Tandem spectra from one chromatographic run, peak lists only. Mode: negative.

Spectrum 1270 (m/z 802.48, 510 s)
126.91;999, 396.85;182, 476.78;359, 478.78;205

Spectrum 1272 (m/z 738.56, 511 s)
116.93;928, 126.91;999, 184.86;771, 306.82;585, 494.79;528, 496.78;828, 500.96;557, 576.71;685, 680.62;657

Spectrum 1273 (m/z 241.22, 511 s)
223.21;27, 241.22;999

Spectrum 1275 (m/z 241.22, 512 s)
145.39;13, 241.22;999

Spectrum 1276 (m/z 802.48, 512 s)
126.90;999, 160.84;734, 162.84;342, 238.75;356, 240.75;419, 242.75;280, 396.85;259, 398.85;342, 476.78;356, 478.77;454, 556.70;461, 558.70;314

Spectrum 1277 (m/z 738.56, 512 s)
126.90;928, 221.15;696, 276.80;714, 334.94;999, 492.79;856, 496.79;999, 574.71;803, 576.71;731

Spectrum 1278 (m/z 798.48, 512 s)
126.90;999, 160.84;514, 236.75;376, 240.75;574, 396.85;564, 475.78;475, 478.78;406, 558.70;406, 558.72;574

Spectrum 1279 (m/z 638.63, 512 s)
126.90;999

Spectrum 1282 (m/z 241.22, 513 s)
175.83;20, 241.22;999

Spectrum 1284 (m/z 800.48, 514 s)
117.93;558, 126.91;999, 160.84;342, 241.22;468, 798.52;405

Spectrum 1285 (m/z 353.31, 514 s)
353.31;999, 353.35;154

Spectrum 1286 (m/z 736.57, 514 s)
126.90;999, 576.72;617

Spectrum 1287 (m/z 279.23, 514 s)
279.23;999

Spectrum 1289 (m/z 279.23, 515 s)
192.07;51, 279.23;999

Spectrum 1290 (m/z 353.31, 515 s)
335.29;69, 353.31;999

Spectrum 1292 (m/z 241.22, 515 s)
222.07;33, 241.22;999

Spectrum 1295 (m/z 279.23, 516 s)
279.23;999

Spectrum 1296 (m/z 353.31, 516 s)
335.30;130, 353.31;999

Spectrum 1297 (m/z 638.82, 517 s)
126.91;999

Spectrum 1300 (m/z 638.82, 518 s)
116.93;279, 126.91;999

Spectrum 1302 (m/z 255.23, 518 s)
254.22;475, 255.23;999

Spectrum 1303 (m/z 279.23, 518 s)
278.18;83, 279.23;999

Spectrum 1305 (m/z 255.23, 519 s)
254.22;246, 255.23;999

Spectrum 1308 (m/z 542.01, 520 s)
126.90;999, 266.82;158

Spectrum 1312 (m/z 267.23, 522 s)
204.91;229, 267.23;999

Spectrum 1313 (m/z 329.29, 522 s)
311.28;71, 313.26;182, 329.29;999

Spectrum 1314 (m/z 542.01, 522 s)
126.91;999, 266.82;297

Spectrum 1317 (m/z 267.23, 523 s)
206.16;209, 267.23;999

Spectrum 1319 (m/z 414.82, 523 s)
332.90;999, 333.90;281, 334.88;267, 334.89;711, 334.92;289

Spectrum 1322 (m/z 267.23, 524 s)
206.16;212, 267.23;999

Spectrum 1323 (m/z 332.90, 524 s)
126.91;999

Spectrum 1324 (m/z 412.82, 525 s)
330.90;683, 332.89;999, 334.90;216

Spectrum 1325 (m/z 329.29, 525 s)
148.09;50, 311.28;174, 313.26;50, 329.29;999

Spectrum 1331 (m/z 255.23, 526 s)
254.22;398, 255.23;999

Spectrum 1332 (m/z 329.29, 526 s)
311.28;42, 313.26;60, 329.29;999

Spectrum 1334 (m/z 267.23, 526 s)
267.23;999

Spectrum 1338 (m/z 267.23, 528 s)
267.23;999

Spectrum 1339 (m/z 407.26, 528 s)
389.25;999, 390.26;260, 391.26;84, 407.27;202

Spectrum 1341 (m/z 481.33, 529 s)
126.90;86, 363.25;66, 408.30;61, 409.31;999, 410.31;150, 481.33;105

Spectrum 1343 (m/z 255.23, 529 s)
165.24;168, 255.23;999

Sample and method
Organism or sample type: Asparagopsis taxiformis
Mass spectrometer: Bruker timsTOF
Material: gametophyte thalli
Sampling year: 2021
Time: Summer
Sample: month: 8; temp: 29; site: Bat galim
Title: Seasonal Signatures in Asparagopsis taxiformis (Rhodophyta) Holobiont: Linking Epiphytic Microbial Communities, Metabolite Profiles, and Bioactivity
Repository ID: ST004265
